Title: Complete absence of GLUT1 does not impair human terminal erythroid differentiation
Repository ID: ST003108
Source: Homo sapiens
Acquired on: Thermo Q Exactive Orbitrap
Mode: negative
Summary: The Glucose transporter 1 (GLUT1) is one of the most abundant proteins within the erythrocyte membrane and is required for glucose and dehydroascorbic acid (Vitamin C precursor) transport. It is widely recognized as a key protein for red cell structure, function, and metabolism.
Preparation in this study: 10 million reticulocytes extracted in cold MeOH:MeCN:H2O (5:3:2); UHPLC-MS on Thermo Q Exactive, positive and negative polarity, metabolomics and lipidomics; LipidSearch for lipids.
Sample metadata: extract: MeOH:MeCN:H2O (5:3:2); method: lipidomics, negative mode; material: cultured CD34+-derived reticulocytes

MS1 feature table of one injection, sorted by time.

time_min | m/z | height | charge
4.48 | 314.078 | 1.7e4 | -
4.48 | 295.228 | 1.6e4 | -
4.48 | 168.102 | 1.5e4 | -
4.48 | 199.061 | 1.5e4 | -
4.49 | 241.108 | 5.0e4 | -
4.49 | 313.166 | 3.4e4 | -
4.49 | 359.172 | 3.3e4 | -
4.49 | 317.197 | 1.7e4 | -
4.49 | 551.033 | 1.7e4 | -
4.49 | 1098.203 | 1.5e4 | -
4.49 | 217.108 | 3.1e4 | -
4.49 | 383.281 | 1.9e4 | -
4.49 | 453.395 | 1.8e4 | -
4.49 | 773.635 | 1.7e4 | -
4.49 | 153.102 | 1.6e4 | -
4.49 | 241.973 | 1.6e4 | -
4.49 | 257.213 | 1.4e4 | -
4.50 | 383.317 | 1.5e4 | -
4.50 | 329.125 | 1.5e4 | -
4.50 | 227.990 | 1.5e4 | -
4.51 | 183.036 | 1.4e5 | -
4.51 | 417.192 | 1.2e5 | -
4.51 | 153.022 | 3.2e4 | -
4.51 | 331.177 | 2.7e4 | -
4.51 | 335.026 | 2.4e4 | -
4.51 | 269.140 | 2.2e4 | -
4.51 | 297.135 | 1.9e4 | -
4.51 | 355.213 | 1.8e4 | -
4.51 | 139.006 | 1.4e5 | -
4.51 | 206.974 | 5.0e4 | -
4.51 | 387.203 | 3.4e4 | -
4.51 | 273.098 | 2.8e4 | -
4.51 | 415.198 | 2.6e4 | -
4.51 | 275.150 | 2.5e4 | -
4.51 | 761.391 | 2.2e4 | -
4.51 | 267.124 | 1.8e4 | -
4.51 | 201.149 | 1.6e4 | -
4.51 | 297.171 | 1.5e4 | -
4.51 | 182.082 | 1.5e4 | -
4.51 | 399.240 | 1.5e4 | -
4.52 | 326.188 | 3.4e4 | -
4.52 | 385.187 | 2.6e4 | -
4.52 | 287.150 | 2.5e4 | -
4.52 | 355.177 | 1.9e4 | -
4.52 | 587.341 | 1.6e4 | -
4.52 | 357.229 | 1.6e4 | -
4.52 | 155.107 | 1.5e4 | -
4.53 | 423.385 | 1.9e4 | -
4.53 | 219.875 | 1.6e4 | -
4.53 | 301.130 | 2.9e4 | -
4.53 | 285.135 | 2.8e4 | -
4.53 | 327.145 | 2.5e4 | -
4.53 | 333.156 | 1.9e4 | -
4.53 | 303.145 | 1.8e4 | -
4.53 | 245.903 | 1.7e4 | -
4.53 | 169.050 | 1.7e4 | -
4.54 | 288.031 | 1.5e5 | -
4.54 | 243.087 | 2.5e4 | -
4.54 | 327.255 | 2.3e4 | -
4.54 | 341.197 | 2.2e4 | -
4.54 | 786.673 | 2.2e4 | -
4.54 | 343.177 | 2.2e4 | -
4.54 | 264.950 | 1.7e4 | -
4.54 | 239.946 | 1.5e4 | -
4.54 | 131.070 | 1.5e4 | -
4.54 | 457.245 | 1.4e4 | -
4.54 | 167.037 | 1.4e4 | -
4.55 | 478.253 | 1.1e5 | -
4.55 | 438.177 | 5.5e4 | -
4.55 | 418.196 | 3.3e4 | -
4.55 | 411.348 | 2.1e4 | -
4.55 | 534.134 | 1.5e4 | -
4.55 | 302.148 | 1.4e4 | -
4.55 | 373.315 | 1.4e4 | -
4.56 | 209.945 | 3.7e4 | -
4.56 | 527.257 | 2.7e4 | -
4.56 | 225.113 | 2.3e4 | -
4.57 | 375.182 | 8.1e4 | -
4.57 | 255.160 | 2.3e4 | -
4.58 | 369.193 | 1.7e4 | -
4.58 | 229.108 | 3.6e4 | -
4.58 | 145.864 | 3.1e4 | -
4.58 | 431.229 | 3.0e4 | -
4.58 | 1159.171 | 2.8e4 | -
4.58 | 245.139 | 2.3e4 | -
4.58 | 387.167 | 2.0e4 | -
4.59 | 312.173 | 3.3e4 | -
4.59 | 220.920 | 1.7e4 | -
4.59 | 207.070 | 1.6e4 | -
4.59 | 1028.161 | 1.5e4 | -
4.60 | 304.086 | 4.8e4 | -
4.60 | 221.081 | 4.1e4 | -
4.60 | 331.140 | 3.3e4 | -
4.60 | 567.298 | 3.2e4 | -
4.60 | 215.165 | 2.3e4 | -
4.60 | 269.176 | 1.9e4 | -
4.60 | 393.945 | 1.9e4 | -
4.60 | 249.817 | 1.6e4 | -
4.61 | 301.145 | 7.6e4 | -
4.61 | 227.092 | 2.8e4 | -
